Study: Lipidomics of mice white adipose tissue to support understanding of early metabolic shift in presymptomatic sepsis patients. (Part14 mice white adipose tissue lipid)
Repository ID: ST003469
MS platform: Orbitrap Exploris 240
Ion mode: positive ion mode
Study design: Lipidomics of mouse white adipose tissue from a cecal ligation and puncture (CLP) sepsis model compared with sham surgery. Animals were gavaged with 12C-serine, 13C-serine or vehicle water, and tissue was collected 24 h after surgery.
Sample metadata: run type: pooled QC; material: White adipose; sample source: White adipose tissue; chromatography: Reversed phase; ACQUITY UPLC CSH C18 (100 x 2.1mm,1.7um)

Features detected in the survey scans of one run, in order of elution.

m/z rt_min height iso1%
1340.336 14.01 2.1e6 -
1374.360 14.01 1.9e6 -
1273.254 14.01 1.9e6 -
1393.188 14.01 1.6e6 -
1002.285 14.01 1.2e6 -
1099.318 14.01 8.3e5 -
1322.322 14.02 5.7e6 -
1251.224 14.02 2.3e6 109
1309.299 14.02 2.2e6 82
702.213 14.02 2.1e6 -
1158.363 14.02 1.9e6 95
1415.223 14.02 1.6e6 -
1428.238 14.02 1.1e6 -
966.316 14.03 4.1e6 -
967.318 14.03 4.0e6 83
1280.311 14.03 1.8e6 117
778.231 14.03 9.1e5 -
1218.256 14.04 8.1e6 -
1202.224 14.04 2.9e6 99
1198.140 14.04 2.3e6 107
1095.216 14.04 2.1e6 106
1177.036 14.04 1.5e6 -
949.199 14.04 1.3e6 -
1140.732 14.04 1.3e6 -
735.552 14.04 1.2e6 -
802.284 14.04 1.1e6 -
1247.285 14.04 1.1e6 89
786.660 14.04 9.4e5 -
787.665 14.04 9.3e5 -
744.243 14.04 9.1e5 -
1207.301 14.05 7.5e6 114
1102.317 14.05 5.0e6 89
730.598 14.05 4.0e6 -
1080.240 14.05 2.9e6 -
1159.184 14.05 2.8e6 68
1097.217 14.05 2.5e6 83
1370.362 14.05 2.0e6 117
1197.138 14.05 1.8e6 -
1079.231 14.05 1.7e6 -
1039.251 14.05 1.7e6 -
950.199 14.05 1.5e6 88
876.267 14.05 1.3e6 78
1446.161 14.05 1.1e6 77
1402.238 14.05 6.7e5 -
1117.341 14.06 5.0e6 79
1206.302 14.06 4.3e6 -
1081.233 14.06 3.4e6 75
1161.183 14.06 3.2e6 71
1042.253 14.06 1.1e6 -
831.695 14.06 1.1e6 52
1375.360 14.06 1.1e6 -
1228.302 14.07 3.0e6 -
1480.241 14.07 2.3e6 71
593.598 14.07 1.7e6 44
1448.158 14.07 1.2e6 -
1432.331 14.07 8.1e5 -
1252.293 14.07 7.1e5 -
934.342 14.07 7.0e5 -
966.225 14.08 4.8e6 97
666.687 14.08 1.7e6 65
1132.275 14.08 1.3e6 -
1250.291 14.08 7.5e5 -
1197.222 14.08 7.0e5 -
708.512 14.09 1.7e6 50
1026.283 14.09 1.3e6 82
1444.376 14.09 1.0e6 -
652.588 14.09 9.8e5 -
1474.340 14.09 8.2e5 -
389.397 14.09 7.3e5 -
636.556 14.10 1.7e6 -
1140.206 14.10 1.6e6 -
652.624 14.10 8.8e5 -
1139.191 14.10 8.0e5 -
1155.184 14.10 7.8e5 -
1414.220 14.10 7.2e5 -
1338.379 14.10 6.9e5 -
664.457 14.11 2.1e6 -
1195.314 14.11 1.6e6 -
1137.252 14.13 8.6e6 -
1160.287 14.13 7.6e6 55
788.676 14.13 6.6e6 56
1158.289 14.13 5.6e6 109
737.572 14.13 5.5e6 58
1250.225 14.13 3.4e6 113
760.644 14.13 3.3e6 56
1142.266 14.13 3.1e6 105
1354.252 14.13 2.8e6 94
1298.351 14.13 2.6e6 74
1010.251 14.13 2.0e6 93
1137.172 14.13 1.6e6 87
1099.216 14.13 1.4e6 93
1156.184 14.13 1.1e6 98
1117.084 14.13 9.5e5 -
1344.244 14.13 8.2e5 -
1422.269 14.13 7.2e5 -
1190.308 14.14 7.2e6 97
1263.357 14.14 5.0e6 105
753.543 14.14 4.8e6 54
1262.357 14.14 3.7e6 -
982.252 14.14 3.2e6 90
774.661 14.14 2.4e6 71
1308.296 14.14 1.6e6 -
850.251 14.14 1.3e6 -
1180.297 14.14 1.1e6 -
1312.297 14.14 8.0e5 -
629.195 14.14 7.4e5 -
1431.334 14.14 7.3e5 -
1353.244 14.14 6.8e5 -
853.251 14.14 6.8e5 -
646.613 14.15 7.7e6 43
1024.342 14.15 2.7e6 83
1372.271 14.15 1.6e6 46
1053.373 14.15 1.6e6 96
737.713 14.15 1.4e6 53
1038.354 14.15 1.2e6 99
892.207 14.15 8.7e5 51
686.606 14.16 8.0e6 43
680.480 14.16 2.4e6 -
1202.227 14.16 2.4e6 -
1296.283 14.16 8.7e5 -
1307.293 14.16 8.5e5 -
702.580 14.16 7.9e5 -
1349.156 14.16 6.9e5 -
1461.211 14.16 6.7e5 112
1218.256 14.17 6.2e6 107
680.583 14.17 5.5e6 49
1206.232 14.17 5.5e6 -
1182.416 14.17 3.4e6 83
770.258 14.17 2.5e6 78
1160.190 14.17 1.8e6 -
1100.303 14.17 1.4e6 102
892.300 14.17 1.3e6 -
1421.275 14.17 1.2e6 -
1282.369 14.18 6.9e6 79
888.303 14.18 3.8e6 86
1267.346 14.18 1.8e6 85
638.608 14.18 1.8e6 58
620.598 14.18 9.4e5 -
1314.300 14.18 6.8e5 -
1444.377 14.19 1.6e6 131
1254.332 14.19 1.1e6 73
759.260 14.20 1.5e6 -
359.029 14.21 4.7e6 -
1321.380 14.21 3.5e6 -
1265.328 14.21 2.4e6 -
268.978 14.21 2.4e6 -
227.452 14.21 2.2e6 -
324.347 14.21 1.7e6 -
852.252 14.21 1.3e6 -
360.363 14.21 1.2e6 -
1261.331 14.22 8.0e6 -
1296.525 14.22 6.9e6 75
355.070 14.22 5.8e6 -
1260.322 14.22 5.2e6 -
1296.103 14.22 4.7e6 79
1296.624 14.22 4.6e6 -
299.062 14.22 3.9e6 -
1279.340 14.22 3.6e6 -
285.010 14.22 3.2e6 -
1263.326 14.22 2.7e6 -
324.097 14.22 2.3e6 -
323.847 14.22 2.2e6 -
323.597 14.22 2.0e6 -
445.120 14.22 1.9e6 -
323.835 14.22 1.8e6 -
429.089 14.22 1.8e6 -
324.335 14.22 1.5e6 -
238.099 14.22 1.1e6 -
203.086 14.23 6.1e6 -
1335.393 14.23 4.2e6 -
706.598 14.23 2.5e6 -
758.259 14.23 2.1e6 -
323.585 14.23 1.8e6 -
926.269 14.23 1.4e6 -
1365.435 14.23 1.4e6 102
1362.293 14.23 1.4e6 -
851.253 14.23 1.3e6 -
223.064 14.23 1.2e6 -
1280.367 14.24 5.6e6 105
1412.379 14.24 1.6e6 -
1356.321 14.25 3.8e6 -
638.572 14.25 1.5e6 -
838.686 14.25 1.3e6 -
1151.309 14.25 1.2e6 -
1161.345 14.27 5.3e6 101
1414.380 14.27 2.0e6 81
1391.190 14.27 1.7e6 -
1252.334 14.27 1.1e6 99
1193.257 14.27 1.1e6 -
1190.264 14.27 1.1e6 -
1402.244 14.27 9.8e5 -
982.258 14.27 9.4e5 -
694.598 14.28 5.4e6 53
844.679 14.28 4.0e6 66
699.553 14.28 2.6e6 -
1273.257 14.28 2.3e6 -
1355.251 14.28 2.0e6 -
998.293 14.28 1.9e6 -
828.692 14.28 1.7e6 -
1268.340 14.28 1.5e6 -
1368.271 14.28 1.3e6 -
777.233 14.28 1.2e6 -
1444.377 14.28 1.1e6 -
750.661 14.28 1.0e6 -
1288.272 14.28 9.8e5 -
687.515 14.28 8.6e5 -
1216.064 14.29 7.9e6 91
579.535 14.29 6.8e6 41
635.501 14.29 4.6e6 34
1445.375 14.29 2.5e6 -
1333.226 14.29 1.8e6 -
1308.301 14.29 1.8e6 109
984.247 14.29 8.6e5 -
1112.340 14.30 4.9e6 75
746.629 14.30 2.6e6 -
1447.381 14.30 1.9e6 71
1084.306 14.30 1.8e6 83
1342.333 14.30 1.8e6 -
1311.299 14.30 1.7e6 85
894.695 14.30 1.7e6 77
1123.240 14.30 1.4e6 -
1161.279 14.30 1.1e6 -
705.502 14.30 8.1e5 -
1115.484 14.31 5.4e6 84
778.590 14.31 5.0e6 46
299.062 14.31 4.3e6 22
1155.382 14.31 3.7e6 -
1100.329 14.31 2.9e6 93
1099.328 14.31 2.4e6 -
1141.368 14.31 2.3e6 -
1354.254 14.31 1.3e6 -
429.089 14.31 1.2e6 -
1341.335 14.31 1.2e6 -
704.212 14.31 1.1e6 -
278.843 14.31 1.1e6 -
1166.367 14.31 9.4e5 -
723.533 14.31 8.4e5 -
1415.225 14.31 7.7e5 -
751.585 14.31 7.4e5 -
1156.394 14.32 8.6e6 109
1115.194 14.32 7.1e6 62
1115.516 14.32 6.1e6 86
359.029 14.32 5.3e6 25
1038.271 14.32 4.9e6 99
1115.228 14.32 4.9e6 -
355.070 14.32 4.5e6 -
1037.269 14.32 4.5e6 -
640.588 14.32 3.2e6 43
1115.561 14.32 2.2e6 -
285.010 14.32 1.8e6 -
278.593 14.32 1.4e6 -
925.270 14.32 1.3e6 -
1146.265 14.32 1.1e6 -
703.215 14.32 1.0e6 -
279.093 14.32 1.0e6 -
1178.305 14.32 9.7e5 -
764.576 14.32 9.2e5 -
554.176 14.32 9.2e5 -
278.835 14.32 9.0e5 -
281.051 14.32 8.3e5 -
986.237 14.32 6.3e5 -
645.543 14.33 2.7e6 40
1191.262 14.33 1.3e6 98
1194.254 14.33 1.2e6 56
225.043 14.33 1.1e6 -
1187.358 14.34 7.3e6 -
1186.358 14.34 5.8e6 -
666.603 14.34 3.5e6 61
722.528 14.34 1.1e6 -
778.231 14.34 8.5e5 -
661.516 14.34 7.7e5 -
1281.305 14.35 5.0e6 121
1010.323 14.35 3.1e6 98
950.285 14.35 2.8e6 93
671.559 14.35 2.0e6 50
1337.383 14.35 1.7e6 -
1151.319 14.35 9.1e5 -
1372.269 14.35 8.6e5 -
1416.376 14.35 6.5e5 -
1224.335 14.36 1.7e6 -
1144.272 14.36 1.6e6 -
1159.292 14.36 1.3e6 -
1162.280 14.36 7.5e5 -
666.640 14.38 3.2e6 51
1369.272 14.38 1.5e6 93
1100.305 14.38 1.4e6 -
688.622 14.38 1.3e6 58
1160.281 14.38 1.2e6 -
980.332 14.38 8.8e5 82
772.274 14.39 3.2e6 78
1476.242 14.39 3.1e6 -
870.695 14.39 2.1e6 68
1102.304 14.39 1.3e6 61
1374.365 14.39 1.1e6 -
648.629 14.40 7.9e6 49
670.611 14.40 4.5e6 40
1480.242 14.40 3.0e6 60
630.619 14.40 2.1e6 42
721.718 14.40 1.7e6 52
1448.385 14.40 8.2e5 -
700.622 14.41 1.8e6 56
1281.375 14.41 1.0e6 -
1280.372 14.41 8.0e5 -
1283.370 14.41 7.4e5 -
892.244 14.42 8.1e6 84
1477.242 14.42 4.5e6 116
678.640 14.42 2.7e6 55
1307.401 14.42 2.2e6 89
1232.273 14.42 1.7e6 99
1306.400 14.42 1.7e6 -
966.318 14.42 1.5e6 75
604.603 14.42 9.5e5 -
720.614 14.42 9.3e5 -
1274.257 14.42 8.2e5 -
943.351 14.42 7.4e5 -
1285.274 14.42 7.1e5 -
948.306 14.42 6.8e5 -
1271.258 14.43 8.6e6 54
1386.288 14.43 8.2e6 58
1421.275 14.43 3.0e6 -
622.614 14.43 2.7e6 51
812.698 14.43 1.7e6 61
644.596 14.43 1.5e6 38
991.408 14.43 1.5e6 90
990.408 14.43 1.4e6 -
834.679 14.43 1.1e6 51
1251.329 14.43 9.9e5 57
692.620 14.43 9.9e5 -
1362.304 14.43 7.2e5 -
906.259 14.44 7.3e6 78
1262.354 14.44 5.8e6 125
1257.440 14.44 2.0e6 97
1256.436 14.44 1.4e6 -
817.715 14.44 1.4e6 66
652.624 14.44 1.3e6 -
1248.332 14.44 7.8e5 -
634.614 14.44 7.7e5 -
1380.349 14.45 1.2e6 -
1438.460 14.45 1.0e6 -
629.196 14.45 8.8e5 -
1341.338 14.45 6.9e5 -
1389.309 14.46 6.9e6 -
1368.164 14.46 6.9e6 -
1368.604 14.46 5.7e6 -
1369.102 14.46 3.6e6 227
359.029 14.46 3.4e6 -
355.070 14.46 3.2e6 24
1409.409 14.46 2.9e6 -
299.062 14.46 2.9e6 -
1395.398 14.46 2.5e6 -
268.978 14.46 2.0e6 -
285.010 14.46 1.6e6 -
342.720 14.46 1.5e6 -
342.103 14.46 1.5e6 -
1384.394 14.46 1.4e6 68
342.470 14.46 1.2e6 -
1394.401 14.46 1.2e6 -
429.089 14.46 1.2e6 -
1126.390 14.46 1.1e6 101
342.089 14.46 1.0e6 -
343.102 14.46 9.3e5 -
281.052 14.46 6.9e5 -
1369.560 14.47 5.7e6 -
1371.557 14.47 4.3e6 -
1369.667 14.47 3.3e6 -
1333.348 14.47 3.3e6 120
203.086 14.47 2.7e6 -
1353.356 14.47 2.7e6 126
1439.463 14.47 1.5e6 103
225.043 14.47 1.3e6 -
342.353 14.47 1.2e6 -
342.603 14.47 1.2e6 -
1419.385 14.47 1.1e6 101
342.852 14.47 1.0e6 -
342.589 14.47 9.5e5 -
1001.288 14.47 9.4e5 -
1382.392 14.47 8.4e5 114
343.089 14.47 8.2e5 -
565.567 14.47 7.6e5 -
1330.320 14.47 6.2e5 -
1113.343 14.48 1.3e6 -
1428.351 14.48 9.3e5 -
342.339 14.48 8.5e5 -
342.839 14.48 7.5e5 -
951.286 14.49 1.4e6 84
950.286 14.49 1.3e6 -
1112.342 14.49 6.6e5 -
792.605 14.49 6.3e5 -
1472.339 14.50 2.2e6 128
1100.213 14.50 1.8e6 -
1417.380 14.50 9.0e5 82
670.612 14.50 8.3e5 -
1444.389 14.50 6.2e5 -
1101.214 14.52 2.0e6 87
1476.343 14.52 1.7e6 -
1191.265 14.52 1.3e6 -
1190.266 14.52 1.0e6 -
1431.345 14.53 1.0e6 -
648.606 14.53 8.7e5 -
967.227 14.53 7.8e5 75
